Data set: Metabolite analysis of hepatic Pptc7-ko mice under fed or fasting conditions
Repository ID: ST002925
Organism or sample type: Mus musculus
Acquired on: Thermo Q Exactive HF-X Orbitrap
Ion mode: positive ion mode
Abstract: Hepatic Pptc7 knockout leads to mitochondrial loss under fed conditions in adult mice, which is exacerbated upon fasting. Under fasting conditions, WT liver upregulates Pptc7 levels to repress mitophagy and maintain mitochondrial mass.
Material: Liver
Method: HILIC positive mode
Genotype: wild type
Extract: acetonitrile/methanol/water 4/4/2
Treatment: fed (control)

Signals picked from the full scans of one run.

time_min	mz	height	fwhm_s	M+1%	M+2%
23.09	97.077	1.7e6	9	-	-
23.09	111.056	5.2e5	15	-	-
23.10	111.067	4.5e5	7	-	-
23.10	145.050	3.3e5	8	-	-
23.10	177.103	2.9e5	11	-	-
23.10	168.090	2.3e5	11	-	-
23.11	129.066	9.3e5	42	-	-
23.11	98.135	4.9e5	7	-	-
23.11	82.042	4.8e5	15	-	-
23.11	98.008	4.7e5	7	-	-
23.11	135.067	2.4e5	9	-	-
23.12	108.064	9.6e5	19	-	-
23.12	159.067	5.5e5	13	-	-
23.12	102.055	5.1e5	16	-	-
23.12	69.045	4.4e5	40	-	-
23.13	127.039	3.0e5	26	-	-
23.13	183.088	3.0e5	15	-	-
23.14	112.051	1.6e6	7	-	-
23.14	72.069	1.1e6	19	-	-
23.14	139.098	2.8e5	7	-	-
23.16	108.069	2.0e6	3	-	-
23.16	153.127	4.7e5	43	-	-
23.16	114.092	3.2e5	29	-	-
23.16	111.079	3.0e6	15	5	-
23.16	137.082	1.9e6	10	12	-
23.16	168.096	1.1e6	12	-	-
23.16	190.109	8.9e5	16	-	-
23.16	152.106	6.0e5	18	-	-
23.18	147.079	2.1e6	19	9	-
23.18	139.050	2.5e5	16	-	-
23.19	124.178	7.7e5	3	-	-
23.19	181.108	7.5e5	17	-	-
23.19	99.069	4.2e5	5	-	-
23.19	113.035	2.5e5	27	-	-
23.21	96.069	1.8e6	5	-	-
23.21	79.030	1.2e6	13	-	-
23.21	137.090	2.4e5	8	-	-
23.22	83.056	1.8e6	4	-	-
23.22	256.263	3.3e5	17	-	-
23.22	164.082	2.9e5	9	-	-
23.23	124.177	1.9e6	3	-	-
23.23	391.284	4.9e5	28	-	-
23.25	108.069	1.9e6	9	-	-
23.25	155.107	2.2e5	8	-	-
23.26	100.064	2.2e6	15	-	-
23.26	99.080	1.9e6	3	-	-
23.26	138.103	1.3e6	21	-	-
23.26	126.094	1.0e6	16	-	-
23.29	134.071	1.7e6	7	-	-
23.29	106.040	5.9e5	5	-	-
23.29	125.071	5.6e5	19	-	-
23.29	160.074	5.3e5	3	-	-
23.29	150.102	4.1e5	18	-	-
23.29	188.093	3.5e5	9	-	-
23.29	199.169	2.2e5	14	-	-
23.31	99.080	2.4e6	4	-	-
23.31	164.118	2.7e5	31	-	-
23.32	83.061	2.4e6	6	-	-
23.32	123.999	7.0e5	11	-	-
23.32	124.015	3.9e5	9	-	-
23.32	221.103	3.6e5	34	-	-
23.32	148.074	3.3e5	19	-	-
23.32	219.135	2.3e5	24	-	-
23.32	68.037	2.2e5	21	-	-
23.32	179.112	2.2e5	10	-	-
23.33	152.046	7.1e5	6	-	-
23.34	156.077	1.8e6	21	-	-
23.34	165.077	1.6e6	17	12	-
23.34	130.050	1.5e6	40	-	-
23.34	164.101	1.2e6	17	-	-
23.34	124.426	1.1e6	5	-	-
23.34	123.749	1.1e6	4	-	-
23.34	138.098	7.7e5	19	-	-
23.34	122.746	7.1e5	4	-	-
23.34	140.077	5.3e5	28	-	-
23.34	150.098	4.7e5	14	-	-
23.34	95.024	4.5e5	16	-	-
23.34	83.025	3.9e5	18	-	-
23.34	176.093	3.8e5	11	-	-
23.34	124.160	3.2e5	11	-	-
23.34	123.385	2.7e5	14	-	-
23.35	123.056	9.3e5	9	-	-
23.35	162.090	8.8e5	11	-	-
23.35	83.050	8.0e5	14	-	-
23.36	123.997	2.4e6	9	-	-
23.36	124.176	2.6e6	10	-	-
23.36	124.113	5.4e5	15	-	-
23.36	137.059	2.3e5	14	-	-
23.39	178.109	3.0e6	25	-	-
23.39	79.030	2.9e6	12	-	-
23.39	93.045	2.3e6	18	-	-
23.39	92.037	1.8e6	21	-	-
23.39	108.056	1.7e6	17	-	-
23.39	122.048	6.2e5	13	-	-
23.39	150.066	6.1e5	17	-	-
23.39	97.040	5.8e5	42	-	-
23.39	121.059	4.5e5	26	-	-
23.39	104.037	4.0e5	13	-	-
23.39	136.076	3.6e5	10	-	-
23.39	109.064	3.3e5	24	-	-
23.39	109.040	3.1e5	6	-	-
23.39	126.042	2.8e5	13	-	-
23.41	99.051	2.5e5	20	-	-
23.42	123.168	2.2e6	10	-	-
23.42	122.990	1.6e6	9	-	-
23.42	82.101	8.2e5	9	-	-
23.42	82.004	6.4e5	9	-	-
23.42	122.993	5.4e5	11	-	-
23.42	82.006	2.4e5	9	-	-
23.43	83.061	2.8e6	8	-	-
23.45	81.071	5.8e5	54	-	-
23.46	126.094	7.8e5	6	-	-
23.51	100.076	4.0e5	53	-	-
23.52	70.066	6.5e5	23	-	-
23.55	123.056	7.5e5	15	-	-
23.56	83.050	7.5e5	10	-	-
23.57	98.048	2.7e6	7	-	-
23.57	72.069	7.0e5	12	-	-
23.57	124.015	3.8e5	15	-	-
23.57	124.159	2.8e5	20	-	-
23.60	126.094	7.6e5	5	-	-
23.60	115.076	4.6e5	53	-	-
23.61	124.062	2.3e5	11	-	-
23.63	124.178	7.3e5	3	-	-
23.63	123.169	6.8e5	3	-	-
23.63	85.029	4.0e5	24	-	-
23.63	155.107	2.5e5	57	-	-
23.63	126.094	5.2e5	14	-	-
23.64	122.059	2.6e5	26	-	-
23.68	83.061	1.8e6	19	7	-
23.68	122.746	5.4e5	4	-	-
23.68	147.067	3.1e5	5	-	-
23.68	113.071	2.8e5	47	-	-
23.69	97.077	6.7e5	5	-	-
23.69	114.055	6.7e5	111	-	-
23.69	123.414	6.1e5	4	-	-
23.69	124.426	5.3e5	4	-	-
23.69	82.235	2.3e5	13	-	-
23.69	98.048	2.6e6	4	-	-
23.69	82.101	3.8e5	9	-	-
23.69	123.008	3.2e5	7	-	-
23.72	123.117	2.8e5	34	-	-
23.73	68.050	2.5e6	7	-	-
23.73	84.056	1.3e6	14	-	-
23.73	95.056	6.6e5	24	-	-
23.73	141.061	2.9e5	29	-	-
23.74	123.150	2.9e5	12	-	-
23.77	119.061	2.2e5	17	-	-
23.80	84.056	1.1e6	7	-	-
23.80	127.076	2.2e5	67	-	-
23.81	123.170	4.4e5	10	-	-
23.82	98.048	2.9e6	8	-	-
23.82	123.168	1.7e6	2	-	-
23.82	124.177	1.3e6	3	-	-
23.82	83.050	9.1e5	13	-	-
23.82	82.102	6.5e5	2	-	-
23.82	82.006	2.3e5	5	-	-
23.85	124.176	5.3e5	6	-	-
23.87	70.066	6.2e5	19	-	-
23.87	133.059	2.7e5	42	-	-
23.88	98.048	2.7e6	5	-	-
23.88	123.167	1.8e6	2	-	-
23.88	124.177	1.7e6	4	-	-
23.88	122.990	1.7e6	2	-	-
23.88	123.997	1.5e6	2	-	-
23.88	82.101	6.1e5	2	-	-
23.88	137.090	2.4e5	24	-	-
23.89	68.050	2.2e6	13	-	-
23.92	83.061	1.3e6	4	-	-
23.92	84.056	9.7e5	5	-	-
23.92	123.056	4.4e5	6	-	-
23.95	100.040	1.4e6	5	-	-
23.95	124.014	2.3e5	8	-	-
23.97	123.056	5.8e5	7	-	-
23.98	83.061	1.3e6	7	-	-
23.98	123.997	7.3e5	6	-	-
23.99	124.160	2.9e5	8	-	-
24.00	98.048	2.3e6	4	-	-
24.00	124.177	8.2e5	4	-	-
24.00	82.101	3.6e5	4	-	-
24.01	124.062	2.6e5	5	-	-
24.02	123.008	2.5e5	8	-	-
24.03	99.056	2.8e6	17	-	-
24.03	123.104	3.6e5	8	-	-
24.03	124.112	2.8e5	15	-	-
24.04	68.050	2.2e6	22	-	-
24.06	123.169	7.5e5	4	-	-
24.07	148.087	7.4e5	4	-	-
24.07	126.094	5.8e5	7	-	-
24.07	160.074	4.1e5	15	-	-
24.10	125.086	4.5e5	8	-	-
24.10	82.005	4.0e5	4	-	-
24.11	84.056	1.0e6	11	-	-
24.15	123.117	2.8e5	13	-	-
24.16	99.056	3.0e6	11	6	20
24.16	83.061	1.5e6	9	-	-
24.16	100.040	1.4e6	15	-	-
24.17	124.426	4.7e5	5	-	-
24.18	123.415	6.7e5	4	-	-
24.18	122.746	6.7e5	5	-	-
